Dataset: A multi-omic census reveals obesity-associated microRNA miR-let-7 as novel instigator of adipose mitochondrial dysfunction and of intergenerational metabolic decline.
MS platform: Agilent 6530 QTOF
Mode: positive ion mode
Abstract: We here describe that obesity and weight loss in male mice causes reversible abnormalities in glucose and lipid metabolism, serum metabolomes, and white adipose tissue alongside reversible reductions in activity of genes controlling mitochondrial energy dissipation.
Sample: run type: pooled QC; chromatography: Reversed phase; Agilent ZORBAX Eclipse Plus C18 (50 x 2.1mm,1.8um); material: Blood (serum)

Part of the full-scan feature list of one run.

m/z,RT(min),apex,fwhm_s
314.089,1.41,9.2e3,3
287.981,1.41,7.9e3,4
147.029,1.41,6.3e3,3
274.093,1.41,5.0e3,3
615.036,1.41,4.5e3,2
312.111,1.42,2.6e4,2
236.999,1.42,2.1e4,4
132.077,1.42,1.5e4,4
162.112,1.43,6.2e3,4
193.118,1.43,4.5e3,2
290.135,1.44,8.0e3,3
307.024,1.44,4.6e3,4
148.095,1.44,5.3e3,2
203.053,1.45,4.9e3,15
129.052,1.45,1.1e4,2
135.003,1.46,8.5e3,3
385.128,1.47,5.6e3,3
657.122,1.47,4.9e3,3
248.150,1.48,4.7e4,2
613.160,1.48,2.1e5,2
635.141,1.48,3.3e4,3
651.111,1.48,4.5e3,3
307.085,1.49,2.2e5,3
667.079,1.49,6.5e3,3
484.117,1.49,5.5e3,3
262.129,1.49,1.4e4,2
202.119,1.50,6.9e3,6
130.050,1.51,2.0e5,2
153.041,1.51,6.4e4,2
259.093,1.51,1.6e4,2
152.033,1.51,9.2e3,3
84.045,1.51,7.6e3,2
263.125,1.51,5.3e3,2
175.022,1.51,5.2e3,3
154.048,1.57,8.0e3,3
114.065,1.57,5.6e3,20
140.068,1.59,5.6e3,9
113.035,1.60,4.4e4,3
245.077,1.60,2.0e4,3
267.060,1.60,7.3e3,2
344.134,1.62,6.5e3,4
87.045,1.62,6.5e3,3
248.150,1.62,6.2e4,2
204.130,1.65,2.3e4,3
339.156,1.66,1.2e5,3
261.145,1.67,1.2e4,2
147.044,1.69,7.2e3,3
182.082,1.69,8.8e5,3
165.055,1.69,1.0e5,3
136.076,1.69,8.1e4,3
123.045,1.69,2.1e4,3
119.050,1.69,9.8e3,3
204.124,1.69,9.6e3,6
204.063,1.69,9.3e3,3
248.150,1.71,2.9e4,3
141.959,1.75,8.4e3,16
189.074,1.75,5.3e3,4
158.003,1.76,5.5e3,16
100.076,1.77,7.2e3,17
182.985,1.77,5.0e3,16
132.102,1.81,1.5e6,3
86.097,1.81,3.3e5,3
261.020,1.81,5.6e3,4
101.024,1.82,1.9e4,3
162.998,1.82,9.8e3,4
213.980,1.82,1.5e4,5
279.029,1.82,8.9e3,4
275.008,1.82,6.3e3,3
339.156,1.86,8.4e4,3
294.155,1.87,2.3e4,3
100.076,1.87,6.6e3,4
276.145,1.87,5.2e3,3
268.105,1.89,3.3e5,3
136.062,1.89,2.8e4,3
290.087,1.89,5.2e3,3
200.001,1.91,5.5e3,4
87.045,1.91,1.3e4,3
149.018,1.91,1.2e4,3
337.108,1.91,8.6e3,3
127.037,1.91,5.8e3,3
233.061,1.92,1.3e4,3
176.067,1.96,4.6e3,4
132.102,1.97,2.0e6,4
86.097,1.97,3.8e5,4
294.155,2.04,2.2e4,6
276.144,2.04,5.8e3,10
297.071,2.08,2.4e4,3
275.090,2.08,2.0e4,3
319.053,2.08,1.1e4,3
252.145,2.08,5.1e3,3
175.048,2.11,1.9e4,3
306.082,2.11,5.0e3,3
284.100,2.12,1.7e4,3
153.066,2.12,8.2e3,3
152.057,2.12,8.1e3,3
137.046,2.14,6.1e4,3
269.089,2.14,3.1e4,3
291.070,2.14,2.9e4,4
559.151,2.14,1.7e4,3
560.152,2.14,4.5e3,4
307.045,2.15,7.5e3,4
106.086,2.18,6.0e3,26
153.066,2.23,6.6e3,3
218.139,2.26,1.3e5,3
222.080,2.26,4.9e3,3
229.155,2.31,7.2e3,3
348.177,2.32,7.3e4,3
189.104,2.44,6.7e3,3
294.017,2.48,8.7e3,3
268.176,2.51,7.7e3,3
102.013,2.52,4.7e3,87
187.058,2.53,2.5e4,3
258.095,2.53,4.6e3,3
165.076,2.53,1.0e4,3
182.102,2.53,8.2e3,3
151.097,2.55,6.7e4,3
168.123,2.55,2.2e4,3
173.079,2.56,1.5e5,4
189.052,2.56,7.0e3,4
89.060,2.56,5.7e3,3
262.165,2.58,8.1e3,4
160.076,2.72,1.7e5,4
177.103,2.72,1.6e5,4
353.197,2.72,1.0e4,4
415.119,2.72,6.8e3,8
118.086,2.73,8.3e3,31
143.036,2.84,9.4e3,132
158.962,2.84,4.4e3,115
339.155,2.92,6.1e3,14
122.094,2.95,6.5e3,5
106.086,2.97,5.0e3,43
153.041,3.01,5.4e3,4
285.083,3.01,7.9e3,4
923.012,3.04,1.0e4,220
189.102,3.11,9.8e3,3
182.985,3.14,8.5e3,103
141.959,3.18,1.6e4,108
922.010,3.19,4.7e4,222
125.986,3.27,4.7e3,115
247.129,3.28,1.8e4,3
144.065,3.29,4.7e3,4
121.051,3.35,1.0e5,222
209.093,3.35,9.5e3,3
279.101,3.39,1.2e4,3
233.100,3.43,5.4e3,5
140.068,3.46,4.7e3,16
505.225,3.46,4.5e3,3
166.087,3.49,1.6e6,3
120.081,3.49,3.2e5,3
121.080,3.49,4.5e4,2
103.054,3.49,2.2e4,3
131.049,3.49,1.3e4,3
149.060,3.49,8.8e3,3
77.039,3.49,8.3e3,3
107.049,3.49,9.6e3,3
146.081,3.57,3.2e4,3
76.040,3.57,1.4e4,2
406.712,3.58,1.2e5,2
319.116,3.58,7.3e4,2
341.097,3.58,4.6e4,2
812.414,3.58,3.0e4,2
363.079,3.58,2.2e4,2
357.069,3.58,5.8e3,2
834.395,3.58,5.5e3,2
397.707,3.58,5.2e3,2
433.671,3.58,4.8e3,2
379.053,3.58,4.5e3,1
127.050,3.58,1.5e4,2
328.139,3.59,5.8e3,7
140.068,3.60,4.6e3,14
296.170,3.61,7.2e3,2
308.033,3.62,6.7e4,2
330.015,3.62,1.5e4,2
198.074,3.62,6.0e3,3
178.123,3.64,5.4e3,10
290.161,3.66,7.4e3,2
231.085,3.67,1.6e4,2
312.202,3.67,7.0e3,2
387.710,3.67,5.9e3,2
311.124,3.69,2.3e4,2
201.073,3.70,5.2e3,2
89.508,3.73,6.5e3,31
302.122,3.75,1.9e4,1
158.003,3.75,8.4e3,116
191.082,3.75,4.7e3,2
384.116,3.76,1.4e4,2
217.106,3.76,4.1e5,2
195.123,3.77,2.9e5,2
212.150,3.77,3.2e4,2
233.079,3.77,1.5e4,3
133.087,3.77,4.9e3,2
220.118,3.78,4.0e4,2
242.100,3.78,6.6e3,3
209.102,3.79,7.2e4,2
713.216,3.79,4.4e3,2
231.085,3.79,1.2e5,2
226.129,3.79,1.5e4,2
461.161,3.79,8.1e3,1
483.143,3.79,7.6e3,2
247.058,3.79,5.2e3,2
